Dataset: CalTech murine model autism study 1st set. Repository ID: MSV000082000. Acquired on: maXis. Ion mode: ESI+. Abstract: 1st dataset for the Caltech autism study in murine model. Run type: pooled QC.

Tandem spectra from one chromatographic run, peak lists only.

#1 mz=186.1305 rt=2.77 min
Main peaks: m/z 163.1149; 186.1309
Other peaks: m/z 79.0215; 85.0992; 95.0100; 99.0583; 127.0953; 129.0881; 140.9904; 145.1040; 159.0052; 164.1150; 177.0172; 180.9336; 181.1092; 181.1307; 181.9498; 183.1255

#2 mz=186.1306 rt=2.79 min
Main peaks: m/z 163.1148; 181.1255; 186.1295
Other peaks: m/z 75.0244; 79.0185; 98.9749; 127.0925; 127.1134; 143.9940; 145.1033; 146.1043; 156.0700; 159.9777; 163.0677; 164.1167; 168.0869; 182.0989; 183.0155

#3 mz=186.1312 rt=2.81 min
Main peaks: m/z 163.1138
Other peaks: m/z 79.0209; 114.9673; 127.0927; 128.0986; 135.0046; 143.1527; 143.9593; 144.0650; 145.1003; 153.9546; 163.9129; 164.1172; 165.1125; 167.0162; 169.0810; 179.9792; 181.1254

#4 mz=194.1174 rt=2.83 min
Main peaks: m/z 194.1189
Other peaks: m/z 89.0591; 115.0359; 131.0007; 133.9906; 135.0444; 148.9321; 150.9357; 151.0909; 153.0886; 159.0135; 188.9649

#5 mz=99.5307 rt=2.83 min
Main peaks: m/z 77.9982; 87.0037; 90.9472; 96.0100

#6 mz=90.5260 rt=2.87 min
Main peaks: m/z 88.0223
Other peaks: m/z 79.0162; 87.0051

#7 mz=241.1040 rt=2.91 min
Main peaks: m/z 241.1036
Other peaks: m/z 143.1128; 184.9952; 197.0128; 209.8605; 216.9671; 218.0057; 220.0763

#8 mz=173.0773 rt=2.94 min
Main peaks: m/z 149.9403; 150.0115; 173.0775
Other peaks: m/z 90.9024; 115.9786; 119.9668; 131.0876; 131.9291; 131.9737; 132.0019; 132.8891; 132.9273; 133.9210; 138.9261; 140.0377; 149.0710; 169.9730

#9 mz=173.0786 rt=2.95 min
Main peaks: m/z 173.0789
Other peaks: m/z 79.0071; 125.9803; 131.9296; 131.9674; 132.0048; 132.8856; 149.9431; 149.9948; 150.0139; 151.9322; 152.9613; 161.0563

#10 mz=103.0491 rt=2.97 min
Main peaks: m/z 79.0179; 88.0234
Other peaks: m/z 88.0739; 97.0283; 103.0460

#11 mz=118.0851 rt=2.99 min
Main peaks: m/z 118.0852
Other peaks: m/z 106.0206

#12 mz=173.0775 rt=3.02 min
Main peaks: m/z 150.0154; 173.0792
Other peaks: m/z 113.9397; 114.0534; 124.9901; 131.9342; 132.0037; 132.8891; 149.9383; 167.9451; 168.0192

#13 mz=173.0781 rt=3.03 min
Main peaks: m/z 173.0789
Other peaks: m/z 102.9709; 110.0661; 131.0225; 131.9295; 132.0044; 132.8957; 133.9247; 149.9178; 150.0047; 151.0164; 155.9692; 167.9289; 168.0197; 169.9450; 171.0820

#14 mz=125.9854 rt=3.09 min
Main peaks: m/z 84.9601
Other peaks: m/z 102.9717; 123.9756; 124.0327; 124.1558

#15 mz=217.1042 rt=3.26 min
Main peaks: m/z 217.1037
Other peaks: m/z 90.9732; 93.0680; 133.9259; 135.1180; 136.0694; 167.9822; 169.9500; 186.0563; 193.9485; 196.7630; 198.0025; 199.1706; 204.1186; 211.0270; 212.9956

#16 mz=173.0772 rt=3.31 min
Main peaks: m/z 132.0064; 149.9406; 173.0777
Other peaks: m/z 92.8999; 103.9587; 113.1281; 130.0601; 131.0259; 131.9276; 139.8671; 140.0354; 150.0062; 155.9726; 167.9419

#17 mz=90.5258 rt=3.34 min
Main peaks: m/z 77.9961; 87.0054; 88.0223; 90.5270
Other peaks: m/z 85.5182; 88.5251

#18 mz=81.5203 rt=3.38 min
Main peaks: m/z 76.5144; 79.0170

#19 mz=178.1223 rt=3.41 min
Main peaks: m/z 119.0513; 178.1194
Other peaks: m/z 118.9671; 119.0254; 128.9475; 131.0012; 134.0132; 135.9217; 137.0586; 149.1022; 153.9413; 159.0091; 172.9301

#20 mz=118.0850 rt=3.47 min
Main peaks: m/z 118.0872
Other peaks: m/z 76.9702; 97.0220; 105.0206; 108.0181; 112.9879; 116.0373

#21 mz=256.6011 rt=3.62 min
Main peaks: m/z 135.0803; 178.0556; 251.0374; 254.0990
Other peaks: m/z 132.9574; 159.0822; 161.0949; 168.0368; 177.0907; 178.9688; 198.9184; 200.9840; 209.0192; 225.0172; 227.0889; 236.0870; 245.0887; 252.0414

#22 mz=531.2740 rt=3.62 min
Main peaks: m/z 119.0853; 531.2721
Other peaks: m/z 115.0575; 117.9931; 118.0903; 120.0871; 133.0266; 133.0632; 135.0797; 159.1084; 217.1227; 263.1280; 264.1345; 307.1156; 308.1218; 365.0858; 397.1865; 437.1902

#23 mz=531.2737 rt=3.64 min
Main peaks: m/z 119.0836; 531.2727
Other peaks: m/z 86.0973; 118.0864; 120.0869; 133.0701; 135.0800; 143.0862; 151.1049; 261.1095; 263.1277; 264.1254; 272.0781; 322.0073; 397.1942; 408.8401; 437.1942; 453.1476

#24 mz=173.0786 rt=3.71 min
Main peaks: m/z 173.0774
Other peaks: m/z 90.9047; 127.9628; 131.8569; 131.9608; 132.0053; 132.8889; 149.9392; 149.9744; 150.0120; 156.9765; 165.9686

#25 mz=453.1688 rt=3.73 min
Main peaks: m/z 453.1674
Other peaks: m/z 149.0117; 217.0848; 243.8360; 252.0381; 291.8098; 313.1435; 346.0185; 368.9166; 370.0756; 371.8737; 383.9688; 387.1848; 388.8909; 417.9490; 425.4769; 429.1093; 451.2595

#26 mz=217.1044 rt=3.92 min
Main peaks: m/z 217.1043
Other peaks: m/z 80.9458; 133.9313; 134.8886; 140.9983; 149.0113; 151.9787; 172.0107; 174.9648; 174.9873; 177.9859; 192.9675; 192.9986; 194.9838; 195.0153; 199.1646; 211.2000

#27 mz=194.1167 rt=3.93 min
Main peaks: m/z 194.1194
Other peaks: m/z 74.9320; 99.0810; 114.9623; 122.9754; 135.0409; 150.9369; 151.9398; 152.9323; 168.9604; 170.9864; 192.0137

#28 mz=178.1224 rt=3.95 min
Main peaks: m/z 178.1238
Other peaks: m/z 74.9244; 91.0570; 114.9428; 128.9514; 137.1296; 140.9908; 149.0121; 154.8827

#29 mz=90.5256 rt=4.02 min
Main peaks: m/z 88.0220
Other peaks: m/z 79.0203; 86.9999

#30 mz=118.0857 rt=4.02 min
Main peaks: m/z 118.0849
Other peaks: m/z 116.0475

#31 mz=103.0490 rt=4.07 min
Main peaks: m/z 79.0183; 88.0230; 97.0277
Other peaks: m/z 80.9972; 89.0228; 90.0131; 103.0484

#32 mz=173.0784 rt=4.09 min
Main peaks: m/z 173.0784
Other peaks: m/z 90.9028; 111.0558; 113.0632; 130.9036; 131.9305; 132.0024; 133.9681; 140.0320; 149.9398; 149.9919; 150.0133; 154.0943; 167.9375; 168.0231

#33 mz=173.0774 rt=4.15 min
Main peaks: m/z 150.0148; 150.9349; 173.0788
Other peaks: m/z 130.0603; 131.0685; 131.9252; 133.9343; 138.9785; 149.9391; 153.0642; 154.9687; 166.9453; 167.9332; 167.9518

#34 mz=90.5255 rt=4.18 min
Main peaks: m/z 79.0178; 87.0041; 88.0236
Other peaks: m/z 76.5139; 85.5195; 88.5245

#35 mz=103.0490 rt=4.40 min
Main peaks: m/z 79.0170; 88.0227; 97.0268
Other peaks: m/z 80.1050; 84.9642; 88.0015; 91.0250; 96.9398; 99.0219; 100.0340

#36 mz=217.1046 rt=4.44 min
Main peaks: m/z 217.1058
Other peaks: m/z 116.0039; 127.1098; 133.9274; 149.0081; 171.9066; 174.9935; 175.1154; 177.0155; 183.0021; 192.8218; 194.0391; 194.9861; 213.9962

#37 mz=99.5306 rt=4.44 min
Main peaks: m/z 87.0021; 96.0099
Other peaks: m/z 81.9598; 88.0025; 90.9510; 95.0081; 97.0266

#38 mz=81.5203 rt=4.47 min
Main peaks: m/z 79.0193
Other peaks: m/z 76.6368

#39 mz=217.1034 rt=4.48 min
Main peaks: m/z 217.1048
Other peaks: m/z 79.0193; 114.9555; 134.9532; 143.9956; 151.9406; 152.8979; 159.0066; 168.9067; 170.9521; 176.9771; 177.0148; 192.9546; 195.9874; 197.1821; 198.9073; 212.9872; 215.0551

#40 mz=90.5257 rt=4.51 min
Main peaks: m/z 88.0231
Other peaks: m/z 87.0026; 88.4190; 88.5243

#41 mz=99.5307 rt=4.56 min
Main peaks: m/z 77.9991; 87.0031; 97.0247
Other peaks: m/z 90.9499; 98.0157

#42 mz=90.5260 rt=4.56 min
Main peaks: m/z 87.0048; 88.0230
Other peaks: m/z 78.7708; 79.0205; 88.2332

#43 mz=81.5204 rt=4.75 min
Main peaks: m/z 76.5142; 79.0177

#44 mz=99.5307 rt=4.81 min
Main peaks: m/z 78.9978; 87.0036; 88.0242; 96.0092; 97.0252

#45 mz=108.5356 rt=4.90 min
Main peaks: m/z 86.0077; 87.0023; 90.9032; 96.0040; 99.0127; 106.8835

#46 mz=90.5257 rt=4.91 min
Main peaks: m/z 79.0169; 87.0041; 88.0228
Other peaks: m/z 89.0023

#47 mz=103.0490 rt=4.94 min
Main peaks: m/z 79.0171; 88.0224; 97.0277
Other peaks: m/z 77.0145; 84.9573; 100.0304; 103.0454

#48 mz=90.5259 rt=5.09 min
Main peaks: m/z 79.0182; 87.0037; 88.0222
Other peaks: m/z 89.0225

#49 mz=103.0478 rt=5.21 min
Main peaks: m/z 79.0177; 88.0227; 97.0280
Other peaks: m/z 87.9990; 99.0246; 100.0346; 103.0492

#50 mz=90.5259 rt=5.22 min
Main peaks: m/z 87.0055; 88.0227
Other peaks: m/z 76.5165; 89.0248

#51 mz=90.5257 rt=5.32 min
Main peaks: m/z 88.0219
Other peaks: m/z 79.0186; 85.5170; 87.0079; 90.5267

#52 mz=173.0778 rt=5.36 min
Main peaks: m/z 173.0790
Other peaks: m/z 83.9298; 131.0298; 131.9290; 131.9993; 150.0158; 151.9305; 154.9561; 167.9490; 169.9465

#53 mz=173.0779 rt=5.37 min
Main peaks: m/z 173.0770
Other peaks: m/z 90.9023; 130.9368; 131.0305; 132.0020; 132.8539; 133.9533; 149.9356; 150.0124; 151.9347; 153.9526; 154.9412; 161.0320

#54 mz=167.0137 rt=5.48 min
Main peaks: m/z 84.9591; 125.9883
Other peaks: m/z 86.9636; 124.0864; 125.0239; 125.0748; 130.9967; 132.9628; 140.9720; 143.9936; 145.0043; 158.9642; 161.9999

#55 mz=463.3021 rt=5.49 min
Main peaks: m/z 463.3033
Other peaks: m/z 132.8990; 140.0855; 198.8637; 215.0931; 244.9646; 248.9070; 294.9268; 297.9987; 311.0987; 329.0845; 333.3737; 353.0529; 374.8162; 400.8185; 409.8256; 431.8806; 460.3256

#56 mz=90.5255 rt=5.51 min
Main peaks: m/z 87.0041; 88.0224
Other peaks: m/z 78.8872; 79.0162

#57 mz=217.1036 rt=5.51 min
Main peaks: m/z 217.1033
Other peaks: m/z 112.0397; 116.0051; 140.9933; 149.0137; 151.9440; 153.1267; 159.0079; 176.9662; 199.1288; 200.9854

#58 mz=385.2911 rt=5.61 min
Main peaks: m/z 385.2928
Other peaks: m/z 82.9424; 163.9959; 182.0002; 197.9487; 226.0015; 245.9329; 253.0172; 276.8709; 296.8933; 308.7698; 316.8629; 341.0033; 342.8811; 346.8704; 349.2278; 351.1077; 383.2674

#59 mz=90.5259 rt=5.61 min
Main peaks: m/z 79.0203; 88.0218
Other peaks: m/z 87.0031

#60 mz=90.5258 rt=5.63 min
Main peaks: m/z 76.5171; 79.0179; 87.0038; 88.0207
Other peaks: m/z 85.5530

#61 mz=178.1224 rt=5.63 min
Main peaks: m/z 119.0490; 178.1237
Other peaks: m/z 96.0764; 116.0032; 162.9952; 166.0627; 167.0219

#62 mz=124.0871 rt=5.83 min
Main peaks: m/z 124.0859
Other peaks: m/z 123.0285; 123.0556; 123.0876; 124.0398

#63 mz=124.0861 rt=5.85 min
Main peaks: m/z 124.0840
Other peaks: m/z 84.9630; 113.0444; 113.9627

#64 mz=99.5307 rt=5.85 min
Main peaks: m/z 77.9983; 78.9970; 86.0088; 87.0032; 95.9944; 96.0088

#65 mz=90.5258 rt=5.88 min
Main peaks: m/z 79.0170; 88.0229
Other peaks: m/z 77.0163; 87.0041

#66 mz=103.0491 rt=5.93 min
Main peaks: m/z 79.0184; 88.0225; 97.0279
Other peaks: m/z 76.9779; 98.0210; 100.0108; 100.0323; 103.0499

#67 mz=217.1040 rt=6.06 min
Main peaks: m/z 217.1054
Other peaks: m/z 80.9467; 91.0542; 110.9143; 133.9302; 135.9247; 151.9364; 154.9713; 156.9584; 162.9770; 174.9469; 176.0233; 176.9977; 177.0206; 190.1039; 192.9240; 212.9686; 212.9819

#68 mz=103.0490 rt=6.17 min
Main peaks: m/z 79.0167; 88.0230; 97.0278
Other peaks: m/z 100.0309; 103.0514

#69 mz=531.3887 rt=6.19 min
Main peaks: m/z 531.3864
Other peaks: m/z 206.9106; 317.1998; 326.9318; 337.8706; 341.7403; 352.8934; 368.2625; 393.1886; 429.8557; 444.8263; 447.2228; 462.9023; 476.5276; 485.3839; 487.1611; 490.2259; 529.4450

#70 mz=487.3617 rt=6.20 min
Main peaks: m/z 487.3596
Other peaks: m/z 132.9232; 142.9978; 189.0461; 255.9897; 261.9623; 284.1853; 290.9203; 312.8928; 326.8110; 352.8608; 362.3426; 418.9544; 420.9092; 425.7972; 453.2107; 476.0981; 484.9516

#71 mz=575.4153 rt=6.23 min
Main peaks: m/z 575.4108
Other peaks: m/z 207.1026; 212.9139; 223.0587; 226.9968; 290.9255; 338.9848; 339.9643; 345.0077; 360.8540; 388.8064; 393.2105; 404.9509; 429.9165; 440.8121; 529.0093; 551.5278; 572.0377

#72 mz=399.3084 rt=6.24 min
Main peaks: m/z 399.3084
Other peaks: m/z 160.0278; 197.9391; 207.2299; 221.9294; 222.9302; 236.9786; 239.0978; 243.1434; 289.0403; 292.9627; 303.0924; 311.0345; 330.9337; 331.9721; 355.2044; 360.9207; 387.4203

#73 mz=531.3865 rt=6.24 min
Main peaks: m/z 531.3868
Other peaks: m/z 80.9443; 130.0632; 143.0159; 235.9008; 328.1937; 335.1369; 343.8617; 360.7224; 378.9205; 392.1310; 412.9375; 416.2112; 444.8670; 486.8297; 490.7555; 507.2098; 529.2376

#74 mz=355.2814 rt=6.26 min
Main peaks: m/z 355.2798
Other peaks: m/z 84.9597; 113.0776; 125.0317; 125.9857; 129.0703; 132.0883; 144.9881; 147.0853; 216.9149; 239.9320; 244.9778; 248.9575; 331.2053; 331.2998; 350.3274; 352.9752; 353.2832
